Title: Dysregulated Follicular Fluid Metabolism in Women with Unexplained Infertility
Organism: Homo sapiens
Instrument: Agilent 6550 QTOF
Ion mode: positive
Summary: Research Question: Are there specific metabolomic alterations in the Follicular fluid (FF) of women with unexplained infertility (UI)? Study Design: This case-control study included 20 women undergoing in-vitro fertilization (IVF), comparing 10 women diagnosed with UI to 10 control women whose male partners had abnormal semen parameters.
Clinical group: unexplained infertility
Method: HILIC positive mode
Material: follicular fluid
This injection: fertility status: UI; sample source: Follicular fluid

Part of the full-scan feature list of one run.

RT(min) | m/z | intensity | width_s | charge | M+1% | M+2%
12.07 | 470.0917 | 1.7e3 | 33 | - | - | -
12.13 | 292.0845 | 1.9e3 | 91 | - | - | -
12.13 | 488.2480 | 1.7e3 | 54 | - | - | -
12.20 | 440.2189 | 3.6e3 | 48 | - | - | -
12.20 | 331.1454 | 2.4e3 | 307 | - | - | -
12.20 | 269.1139 | 1.8e3 | 79 | - | - | -
12.25 | 130.0856 | 2.2e3 | 47 | - | - | -
12.31 | 475.1802 | 1.7e3 | 61 | - | - | -
12.38 | 220.0797 | 3.8e3 | 573 | - | - | -
12.38 | 267.1231 | 3.3e3 | 112 | - | - | -
12.38 | 393.1159 | 2.0e3 | 75 | - | - | -
12.38 | 141.1004 | 1.9e3 | 66 | - | - | -
12.38 | 245.1564 | 1.9e3 | 26 | - | - | -
12.43 | 184.0667 | 3.1e3 | 92 | - | - | -
12.43 | 357.1659 | 2.8e3 | 599 | - | - | -
12.43 | 215.0015 | 2.2e3 | 141 | - | - | -
12.43 | 261.0887 | 2.1e3 | 51 | - | - | -
12.43 | 299.1793 | 1.9e3 | 25 | - | - | -
12.43 | 238.9821 | 1.7e3 | 24 | - | - | -
12.43 | 387.1672 | 1.6e3 | 47 | - | - | -
12.49 | 264.1015 | 2.8e3 | 25 | - | - | -
12.49 | 479.2320 | 1.9e3 | 39 | - | - | -
12.56 | 296.1282 | 5.8e3 | 857 | - | - | -
12.56 | 348.0675 | 2.2e3 | 191 | - | - | -
12.56 | 552.2830 | 2.1e3 | 185 | - | - | -
12.56 | 253.0295 | 1.8e3 | 32 | - | - | -
12.56 | 378.2097 | 1.8e3 | 64 | - | - | -
12.61 | 549.2982 | 2.7e3 | 36 | - | - | -
12.61 | 389.1818 | 2.1e3 | 91 | - | - | -
12.61 | 193.0690 | 2.0e3 | 103 | - | - | -
12.67 | 408.2009 | 3.7e3 | 39 | - | - | -
12.67 | 333.1782 | 2.9e3 | 71 | - | - | -
12.67 | 233.1179 | 2.8e3 | 368 | - | - | -
12.67 | 332.1252 | 2.0e3 | 161 | - | - | -
12.74 | 346.1750 | 3.2e3 | 32 | - | - | -
12.74 | 461.2446 | 2.1e3 | 25 | - | - | -
12.79 | 217.0877 | 4.8e3 | 359 | - | - | -
12.79 | 293.1142 | 3.3e3 | 636 | - | - | -
12.79 | 200.0720 | 2.7e3 | 330 | - | - | -
12.79 | 128.0698 | 2.1e3 | 106 | - | - | -
12.79 | 611.3192 | 1.6e3 | 32 | - | - | -
12.85 | 190.1065 | 2.8e3 | 74 | - | - | -
12.85 | 554.3186 | 2.6e3 | 172 | - | - | -
12.91 | 351.2021 | 3.5e3 | 46 | - | - | -
12.91 | 193.0512 | 2.2e3 | 104 | - | - | -
12.91 | 290.0706 | 2.1e3 | 72 | - | - | -
12.96 | 461.2391 | 2.1e3 | 60 | - | - | -
12.96 | 481.2763 | 2.1e3 | 119 | - | - | -
12.96 | 472.0904 | 2.0e3 | 14 | - | - | -
12.96 | 175.0787 | 1.8e3 | 21 | - | - | -
13.02 | 202.1779 | 2.1e3 | 61 | - | - | -
13.02 | 420.2287 | 1.9e3 | 104 | - | - | -
13.09 | 291.0958 | 3.1e3 | 502 | - | - | -
13.09 | 111.0792 | 1.9e3 | 32 | - | - | -
13.14 | 158.0614 | 2.7e3 | 410 | - | - | -
13.14 | 418.1736 | 1.9e3 | 140 | - | - | -
13.20 | 253.1607 | 3.1e3 | 85 | - | - | -
13.20 | 319.1653 | 1.8e3 | 45 | - | - | -
13.27 | 129.0353 | 3.9e3 | 345 | - | - | -
13.27 | 433.2373 | 2.5e3 | 60 | - | - | -
13.27 | 554.2971 | 2.1e3 | 57 | - | - | -
13.32 | 267.1327 | 3.6e3 | 25 | - | - | -
13.32 | 127.0710 | 2.3e3 | 243 | - | - | -
13.37 | 576.3117 | 1.9e3 | 160 | - | - | -
13.44 | 268.1048 | 4.7e3 | 538 | - | - | -
13.44 | 331.0909 | 3.1e3 | 529 | - | - | -
13.44 | 138.0542 | 2.8e3 | 566 | - | - | -
13.44 | 430.1205 | 2.1e3 | 139 | - | - | -
13.44 | 486.2857 | 1.9e3 | 39 | - | - | -
13.44 | 118.0304 | 1.9e3 | 49 | - | - | -
13.44 | 376.1490 | 1.6e3 | 17 | - | - | -
13.49 | 192.0739 | 5.5e3 | 446 | - | - | -
13.49 | 466.2314 | 2.6e3 | 29 | - | - | -
13.49 | 567.3122 | 2.1e3 | 99 | - | - | -
13.55 | 264.1039 | 3.3e3 | 35 | - | - | -
13.55 | 268.1672 | 3.0e3 | 228 | - | - | -
13.62 | 114.0901 | 3.9e3 | 21 | - | - | -
13.62 | 346.1747 | 3.3e3 | 85 | - | - | -
13.62 | 194.0832 | 2.8e3 | 413 | - | - | -
13.62 | 415.1610 | 2.0e3 | 124 | - | - | -
13.62 | 156.0760 | 1.9e3 | 42 | - | - | -
13.67 | 540.2888 | 3.2e3 | 595 | - | - | -
13.67 | 293.1846 | 2.0e3 | 95 | - | - | -
13.67 | 111.0797 | 1.9e3 | 25 | - | - | -
13.73 | 404.1429 | 5.4e3 | 725 | - | - | -
13.73 | 253.0301 | 1.8e3 | 29 | - | - | -
13.73 | 261.0890 | 1.7e3 | 71 | - | - | -
13.80 | 154.0482 | 2.4e3 | 157 | - | - | -
13.80 | 264.0850 | 2.3e3 | 35 | - | - | -
13.80 | 520.3127 | 2.3e3 | 28 | - | - | -
13.85 | 146.0884 | 3.9e3 | 63 | - | - | -
13.85 | 267.1255 | 3.7e3 | 32 | - | - | -
13.85 | 637.3526 | 2.2e3 | 234 | - | - | -
13.85 | 292.0864 | 1.8e3 | 32 | - | - | -
13.91 | 549.2660 | 2.4e3 | 42 | - | - | -
13.91 | 408.2321 | 2.3e3 | 21 | - | - | -
13.91 | 475.1807 | 1.9e3 | 64 | - | - | -
13.97 | 256.1209 | 4.5e3 | 636 | - | - | -
13.97 | 520.3260 | 2.5e3 | 357 | - | - | -
13.97 | 492.2813 | 2.3e3 | 106 | - | - | -
13.97 | 502.2244 | 2.2e3 | 406 | - | - | -
13.97 | 510.3041 | 2.0e3 | 209 | - | - | -
13.97 | 132.1008 | 2.0e3 | 21 | - | - | -
14.15 | 483.2808 | 3.5e3 | 49 | - | - | -
14.15 | 146.0795 | 2.5e3 | 14 | - | - | -
14.15 | 436.2236 | 2.5e3 | 174 | - | - | -
14.15 | 299.1775 | 2.3e3 | 141 | - | - | -
14.15 | 202.1164 | 1.9e3 | 32 | - | - | -
14.20 | 273.0880 | 4.8e3 | 582 | - | - | -
14.20 | 339.1817 | 3.9e3 | 307 | - | - | -
14.20 | 483.2901 | 3.5e3 | 195 | - | - | -
14.20 | 549.2908 | 3.2e3 | 42 | - | - | -
14.20 | 396.1776 | 2.0e3 | 32 | - | - | -
14.20 | 376.1484 | 1.9e3 | 35 | - | - | -
14.26 | 388.2437 | 1.9e3 | 25 | - | - | -
14.26 | 461.2404 | 1.9e3 | 24 | - | - | -
14.26 | 269.1571 | 1.9e3 | 29 | - | - | -
14.26 | 202.1781 | 1.8e3 | 91 | - | - | -
14.33 | 219.0845 | 3.7e3 | 634 | - | - | -
14.33 | 467.2648 | 3.6e3 | 594 | - | - | -
14.33 | 146.0894 | 3.3e3 | 157 | - | - | -
14.33 | 516.3840 | 1.9e3 | 74 | - | - | -
14.38 | 134.0261 | 5.5e3 | 415 | - | - | -
14.38 | 175.1163 | 1.9e3 | 67 | - | - | -
14.44 | 115.0194 | 5.8e3 | 334 | - | - | -
14.44 | 536.2814 | 2.0e3 | 68 | - | - | -
14.50 | 104.9989 | 4.7e3 | 355 | - | - | -
14.50 | 145.0301 | 3.8e3 | 382 | - | - | -
14.50 | 238.0621 | 2.6e3 | 395 | - | - | -
14.50 | 361.1557 | 2.4e3 | 490 | - | - | -
14.50 | 667.3739 | 1.8e3 | 24 | - | - | -
14.55 | 130.0481 | 5.0e3 | 327 | - | - | -
14.55 | 277.1110 | 4.5e3 | 36 | - | - | -
14.55 | 264.0853 | 2.4e3 | 38 | - | - | -
14.55 | 554.2982 | 2.1e3 | 32 | - | - | -
14.55 | 111.0795 | 2.0e3 | 28 | - | - | -
14.55 | 218.2097 | 1.8e3 | 42 | - | - | -
14.61 | 325.1419 | 3.9e3 | 703 | - | - | -
14.61 | 148.0572 | 3.7e3 | 28 | - | - | -
14.61 | 455.2655 | 3.4e3 | 328 | - | - | -
14.61 | 483.2600 | 2.8e3 | 195 | - | - | -
14.61 | 651.3753 | 1.8e3 | 17 | - | - | -
14.61 | 479.2464 | 1.7e3 | 42 | - | - | -
14.68 | 102.0537 | 2.7e3 | 410 | - | - | -
14.73 | 237.0226 | 5.1e3 | 431 | - | - | -
14.73 | 325.1872 | 3.1e3 | 625 | - | - | -
14.73 | 579.3134 | 2.6e3 | 425 | - | - | -
14.73 | 353.2228 | 2.2e3 | 99 | - | - | -
14.73 | 533.3051 | 2.2e3 | 186 | - | - | -
14.73 | 568.3397 | 2.2e3 | 144 | - | - | -
14.73 | 609.3398 | 2.0e3 | 42 | - | - | -
14.79 | 238.1093 | 3.2e3 | 520 | - | - | -
14.79 | 132.0160 | 2.9e3 | 322 | - | - | -
14.79 | 544.2910 | 1.9e3 | 74 | - | - | -
14.85 | 344.1257 | 3.6e3 | 601 | - | - | -
14.85 | 146.0799 | 2.7e3 | 28 | - | - | -
14.85 | 509.2739 | 2.5e3 | 38 | - | - | -
14.85 | 491.2877 | 2.4e3 | 116 | - | - | -
14.85 | 278.1054 | 2.3e3 | 254 | - | - | -
14.85 | 405.1768 | 2.1e3 | 127 | - | - | -
14.85 | 611.3203 | 1.8e3 | 39 | - | - | -
14.90 | 593.3099 | 2.1e3 | 222 | - | - | -
14.90 | 402.1274 | 1.7e3 | 38 | - | - | -
14.96 | 436.2524 | 4.2e3 | 432 | - | - | -
14.96 | 395.1957 | 3.5e3 | 130 | - | - | -
14.96 | 179.0697 | 2.9e3 | 239 | - | - | -
14.96 | 554.3257 | 2.7e3 | 134 | - | - | -
14.96 | 176.0991 | 2.5e3 | 94 | - | - | -
14.96 | 595.3236 | 2.1e3 | 259 | - | - | -
15.03 | 509.3036 | 4.9e3 | 411 | - | - | -
15.03 | 103.0199 | 4.7e3 | 355 | - | - | -
15.03 | 492.2823 | 2.3e3 | 18 | - | - | -
15.03 | 449.2024 | 2.2e3 | 367 | - | - | -
15.03 | 415.1614 | 2.1e3 | 108 | - | - | -
15.03 | 389.1470 | 2.0e3 | 172 | - | - | -
15.14 | 432.1880 | 1.9e3 | 42 | - | - | -
15.20 | 334.1079 | 3.9e3 | 647 | - | - | -
15.20 | 290.1192 | 3.7e3 | 646 | - | - | -
15.20 | 264.0981 | 3.2e3 | 46 | - | - | -
15.20 | 474.2446 | 2.4e3 | 42 | - | - | -
15.20 | 261.1246 | 2.3e3 | 334 | - | - | -
15.20 | 486.2865 | 2.0e3 | 67 | - | - | -
15.20 | 245.1541 | 1.8e3 | 32 | - | - | -
15.25 | 483.2813 | 3.5e3 | 53 | - | - | -
15.25 | 376.2244 | 2.2e3 | 32 | - | - | -
15.25 | 284.1669 | 2.1e3 | 154 | - | - | -
15.25 | 387.1678 | 2.1e3 | 42 | - | - | -
15.31 | 417.1763 | 6.4e3 | 600 | - | - | -
15.31 | 114.0901 | 4.5e3 | 95 | - | - | -
15.31 | 477.1895 | 2.7e3 | 499 | - | - | -
15.31 | 399.2083 | 2.4e3 | 408 | - | - | -
15.31 | 156.9602 | 2.4e3 | 212 | - | - | -
15.31 | 215.0015 | 2.4e3 | 155 | - | - | -
15.31 | 193.0514 | 2.2e3 | 92 | - | - | -
15.31 | 552.2832 | 2.2e3 | 172 | - | - | -
15.31 | 536.2811 | 2.1e3 | 53 | - | - | -
15.31 | 170.0890 | 1.8e3 | 42 | - | - | -
15.31 | 536.3144 | 1.7e3 | 24 | - | - | -
15.38 | 340.1535 | 2.6e3 | 449 | - | - | -
15.38 | 184.0622 | 1.9e3 | 63 | - | - | -
15.38 | 620.3343 | 1.7e3 | 29 | - | - | -
15.43 | 309.1794 | 6.4e3 | 658 | - | - | -
15.43 | 351.2018 | 3.7e3 | 45 | - | - | -
15.43 | 240.0882 | 3.6e3 | 501 | - | - | -
15.43 | 341.1367 | 2.6e3 | 425 | - | - | -
15.43 | 491.2945 | 2.5e3 | 42 | - | - | -
15.43 | 637.3539 | 2.3e3 | 137 | - | - | -
15.43 | 477.2813 | 2.3e3 | 398 | - | - | -
15.43 | 418.1736 | 2.2e3 | 105 | - | - | -
15.43 | 503.1864 | 2.1e3 | 305 | - | - | -
15.49 | 495.2621 | 5.1e3 | 584 | - | - | -
15.49 | 253.1464 | 4.8e3 | 257 | - | - | -
15.49 | 396.2264 | 4.2e3 | 297 | - | - | -
15.49 | 267.1338 | 3.7e3 | 36 | - | - | -
15.49 | 118.0003 | 2.9e3 | 322 | - | - | -
15.49 | 567.3134 | 2.3e3 | 147 | - | - | -
15.56 | 411.1073 | 5.9e3 | 612 | - | - | -
15.56 | 206.0659 | 3.4e3 | 550 | - | - | -
15.56 | 412.2241 | 3.2e3 | 605 | - | - | -
15.56 | 622.3176 | 2.7e3 | 421 | - | - | -
15.56 | 579.3109 | 2.7e3 | 46 | - | - | -
15.56 | 581.2934 | 2.5e3 | 390 | - | - | -
15.56 | 446.2473 | 2.5e3 | 491 | - | - | -
15.56 | 229.0983 | 2.4e3 | 491 | - | - | -
15.56 | 348.0674 | 2.1e3 | 70 | - | - | -
15.56 | 111.0793 | 2.1e3 | 70 | - | - | -
15.61 | 381.1845 | 6.1e3 | 670 | - | - | -
15.61 | 104.0154 | 4.8e3 | 370 | - | - | -
15.61 | 549.2905 | 3.6e3 | 155 | - | - | -
15.61 | 264.1041 | 3.3e3 | 136 | - | - | -
15.61 | 123.0092 | 2.5e3 | 265 | - | - | -
15.61 | 245.0933 | 2.4e3 | 394 | - | - | -
15.61 | 465.2781 | 2.2e3 | 224 | - | - | -
15.61 | 148.0451 | 1.9e3 | 35 | - | - | -
15.61 | 651.3748 | 1.8e3 | 42 | - | - | -
15.66 | 111.0097 | 4.4e3 | 333 | - | - | -
15.66 | 406.2426 | 2.5e3 | 271 | - | - | -
15.66 | 481.2744 | 2.4e3 | 59 | - | - | -
15.66 | 485.2837 | 1.9e3 | 28 | - | - | -
15.73 | 307.0815 | 5.2e3 | 271 | - | - | -
15.73 | 222.0777 | 4.9e3 | 596 | - | - | -
15.73 | 410.2389 | 3.2e3 | 551 | - | - | -
15.73 | 430.1210 | 2.1e3 | 94 | - | - | -
15.73 | 290.0706 | 2.0e3 | 109 | - | - | -
15.73 | 420.2291 | 2.0e3 | 42 | - | - | -
15.78 | 113.0039 | 4.2e3 | 345 | - | - | -
15.78 | 483.2902 | 3.4e3 | 55 | - | - | -
15.78 | 146.0798 | 2.9e3 | 38 | - | - | -
15.78 | 497.2439 | 2.9e3 | 519 | - | - | -
15.78 | 483.2600 | 2.8e3 | 55 | - | - | -
15.78 | 442.2494 | 2.3e3 | 56 | - | - | -
15.78 | 479.2298 | 1.9e3 | 25 | - | - | -
15.78 | 618.3216 | 1.7e3 | 38 | - | - | -
15.84 | 261.0585 | 4.2e3 | 501 | - | - | -
15.84 | 566.3180 | 3.8e3 | 268 | - | - | -
15.84 | 653.3606 | 2.4e3 | 335 | - | - | -
15.84 | 193.0689 | 2.2e3 | 126 | - | - | -
15.84 | 405.1759 | 1.9e3 | 49 | - | - | -
15.90 | 319.1299 | 4.7e3 | 663 | - | - | -
15.90 | 665.3604 | 2.4e3 | 371 | - | - | -
15.90 | 128.0696 | 1.9e3 | 45 | - | - | -
15.95 | 173.0611 | 6.4e3 | 377 | - | - | -
15.95 | 412.2547 | 4.0e3 | 594 | - | - | -
15.95 | 299.1785 | 2.3e3 | 59 | - | - | -
15.95 | 426.2688 | 2.2e3 | 254 | - | - | -
15.95 | 389.1822 | 2.1e3 | 203 | - | - | -
15.95 | 252.0338 | 1.9e3 | 31 | - | - | -
15.95 | 637.1334 | 1.9e3 | 67 | - | - | -
16.01 | 141.0351 | 4.8e3 | 352 | - | - | -
16.01 | 579.3142 | 2.5e3 | 84 | - | - | -
16.01 | 590.3262 | 2.2e3 | 410 | - | - | -
16.01 | 510.3045 | 2.1e3 | 56 | - | - | -
16.08 | 548.2885 | 4.9e3 | 458 | - | - | -
16.08 | 349.2108 | 3.2e3 | 655 | - | - | -
16.08 | 460.2582 | 2.8e3 | 21 | - | - | -
16.08 | 488.2126 | 2.4e3 | 353 | - | - | -
16.13 | 179.0554 | 5.0e3 | 330 | - | - | -
16.13 | 267.1251 | 3.7e3 | 100 | - | - | -
16.13 | 577.2960 | 2.3e3 | 27 | - | - | -
16.13 | 679.3736 | 2.3e3 | 311 | - | - | -
16.13 | 332.1253 | 1.9e3 | 115 | - | - | -
16.13 | 609.3391 | 1.9e3 | 34 | - | - | -
16.18 | 347.1377 | 5.3e3 | 488 | - | - | -
16.18 | 522.2602 | 4.4e3 | 518 | - | - | -
16.18 | 567.2771 | 3.9e3 | 168 | - | - | -
16.18 | 358.1410 | 2.7e3 | 398 | - | - | -
16.18 | 265.0480 | 2.7e3 | 441 | - | - | -
16.18 | 449.2469 | 2.6e3 | 469 | - | - | -
16.18 | 492.2815 | 2.4e3 | 102 | - | - | -
16.18 | 427.2081 | 2.4e3 | 480 | - | - | -
16.18 | 681.3583 | 2.3e3 | 313 | - | - | -
16.18 | 293.1837 | 2.1e3 | 84 | - | - | -
16.25 | 440.2192 | 3.9e3 | 31 | - | - | -
16.25 | 307.1293 | 3.6e3 | 662 | - | - | -
16.25 | 313.1415 | 3.3e3 | 584 | - | - | -
16.25 | 341.1897 | 2.5e3 | 394 | - | - | -
16.25 | 156.9602 | 2.1e3 | 42 | - | - | -
16.25 | 193.0515 | 1.9e3 | 31 | - | - | -
16.25 | 248.1078 | 1.9e3 | 48 | - | - | -
16.30 | 313.0354 | 5.8e3 | 549 | - | - | -
16.30 | 438.2050 | 3.6e3 | 603 | - | - | -
16.30 | 139.0232 | 3.4e3 | 345 | - | - | -
16.30 | 395.1962 | 3.3e3 | 41 | - | - | -
16.30 | 407.1551 | 3.1e3 | 429 | - | - | -
16.30 | 340.1539 | 2.6e3 | 21 | - | - | -
16.30 | 328.1698 | 2.5e3 | 390 | - | - | -
16.36 | 651.1047 | 3.5e3 | 286 | - | - | -
16.36 | 219.1014 | 3.5e3 | 409 | - | - | -
16.36 | 378.1658 | 2.7e3 | 257 | - | - | -
16.36 | 420.1932 | 2.4e3 | 557 | - | - | -
16.36 | 380.2515 | 2.3e3 | 470 | - | - | -
16.36 | 130.0859 | 2.0e3 | 165 | - | - | -
16.36 | 544.2909 | 1.9e3 | 84 | - | - | -
16.42 | 401.1823 | 3.9e3 | 717 | - | - | -
16.42 | 303.1344 | 2.8e3 | 622 | - | - | -
16.42 | 282.1516 | 2.6e3 | 564 | - | - | -
16.42 | 364.1518 | 2.6e3 | 337 | - | - | -
16.42 | 264.0849 | 2.5e3 | 84 | - | - | -
16.42 | 436.2231 | 2.4e3 | 44 | - | - | -
16.47 | 657.1160 | 3.2e3 | 235 | - | - | -
16.47 | 202.2153 | 3.0e3 | 28 | - | - | -
16.47 | 239.1112 | 2.5e3 | 353 | - | - | -
16.53 | 300.2868 | 4.5e3 | 28 | - | - | -
16.53 | 486.2880 | 4.1e3 | 21 | - | - | -
16.53 | 433.2378 | 3.5e3 | 70 | - | - | -
16.53 | 318.2965 | 3.1e3 | 17 | - | - | -
16.53 | 288.2506 | 2.3e3 | 21 | - | - | -
16.59 | 356.3489 | 6.1e3 | 24 | - | - | -
16.59 | 608.2671 | 3.6e3 | 28 | - | - | -
16.59 | 362.2101 | 3.5e3 | 154 | - | - | -
16.59 | 386.0437 | 3.1e3 | 222 | - | - | -
16.59 | 607.2594 | 2.8e3 | 21 | - | - | -
16.59 | 244.2241 | 2.4e3 | 38 | - | - | -
16.64 | 312.3593 | 5.4e3 | 28 | - | - | -
16.64 | 254.2453 | 5.2e3 | 39 | - | - | -
16.64 | 314.3384 | 4.7e3 | 25 | - | - | -
16.64 | 263.0730 | 3.7e3 | 636 | - | - | -
16.64 | 310.3080 | 3.6e3 | 44 | - | - | -
16.64 | 564.3511 | 2.4e3 | 509 | - | - | -
16.71 | 293.1730 | 4.2e3 | 21 | - | - | -
16.71 | 364.0621 | 4.1e3 | 613 | - | - | -
16.71 | 500.2650 | 3.7e3 | 337 | - | - | -
16.71 | 263.8813 | 3.2e3 | 21 | - | - | -
16.71 | 480.2783 | 2.5e3 | 33 | - | - | -
16.77 | 509.3033 | 4.7e3 | 113 | - | - | -
16.77 | 134.0695 | 3.1e3 | 58 | - | - | -
16.77 | 307.1859 | 3.0e3 | 21 | - | - | -
16.77 | 545.2802 | 2.7e3 | 62 | - | - | -
16.77 | 268.1095 | 2.7e3 | 15 | - | - | -
16.77 | 554.3199 | 2.7e3 | 102 | - | - | -
16.77 | 564.3100 | 2.4e3 | 408 | - | - | -
16.82 | 502.6715 | 6.1e3 | 36 | 3 | 83 | -
16.82 | 483.2883 | 3.7e3 | 26 | - | - | -
16.82 | 566.3239 | 3.6e3 | 40 | - | - | -
16.82 | 456.2424 | 3.3e3 | 286 | - | - | -
16.82 | 474.2383 | 2.8e3 | 341 | - | - | -
16.82 | 495.1457 | 2.7e3 | 156 | - | - | -
16.82 | 599.3840 | 2.3e3 | 18 | - | - | -
16.82 | 477.2813 | 2.3e3 | 19 | - | - | -
16.89 | 591.4160 | 6.0e3 | 40 | - | - | -
16.95 | 355.0159 | 5.2e3 | 72 | - | - | -
16.95 | 539.5363 | 5.1e3 | 19 | - | - | -
16.95 | 281.2923 | 3.0e3 | 30 | - | - | -
16.95 | 300.1979 | 2.5e3 | 26 | - | - | -
16.95 | 256.1742 | 2.3e3 | 27 | - | - | -
17.01 | 495.2626 | 5.3e3 | 45 | - | - | -
17.01 | 242.1261 | 3.0e3 | 56 | - | - | -
17.08 | 188.0902 | 4.5e3 | 374 | - | - | -
17.08 | 600.3536 | 3.1e3 | 44 | - | - | -
17.08 | 463.2390 | 2.4e3 | 30 | - | - | -
17.14 | 801.6758 | 5.8e3 | 27 | - | - | -
17.14 | 568.3597 | 3.8e3 | 34 | - | - | -
17.14 | 674.1736 | 3.2e3 | 31 | - | - | -
17.14 | 572.3217 | 2.8e3 | 33 | - | - | -
17.14 | 502.2246 | 2.2e3 | 26 | - | - | -
17.20 | 675.1702 | 6.5e3 | 55 | 1 | 39 | -
17.20 | 383.3166 | 5.4e3 | 48 | - | - | -
17.20 | 700.5667 | 3.9e3 | 15 | - | - | -
17.20 | 544.3493 | 3.6e3 | 52 | - | - | -
17.20 | 379.1018 | 3.4e3 | 41 | - | - | -
17.20 | 463.1004 | 3.3e3 | 45 | - | - | -
17.20 | 411.3430 | 3.2e3 | 19 | - | - | -
17.20 | 395.1958 | 2.8e3 | 38 | - | - | -
17.20 | 481.2475 | 2.4e3 | 26 | - | - | -
17.20 | 550.6231 | 2.4e3 | 15 | - | - | -
17.20 | 420.1935 | 2.3e3 | 27 | - | - | -
17.27 | 439.3746 | 5.2e3 | 34 | - | - | -
17.27 | 243.1807 | 5.1e3 | 34 | - | - | -
17.27 | 714.5878 | 5.0e3 | 23 | - | - | -
17.27 | 393.1171 | 4.3e3 | 41 | - | - | -
17.27 | 728.5973 | 4.1e3 | 15 | - | - | -
17.27 | 485.3543 | 4.0e3 | 23 | - | - | -
17.27 | 596.3943 | 3.9e3 | 55 | - | - | -
17.27 | 339.1612 | 3.6e3 | 37 | - | - | -
17.27 | 319.0443 | 2.9e3 | 30 | - | - | -
17.27 | 434.2094 | 2.8e3 | 632 | - | - | -
17.27 | 243.1121 | 2.5e3 | 49 | - | - | -
17.27 | 447.2240 | 2.5e3 | 310 | - | - | -
17.27 | 542.3499 | 2.4e3 | 23 | - | - | -
17.33 | 293.1501 | 6.2e3 | 867 | - | - | -
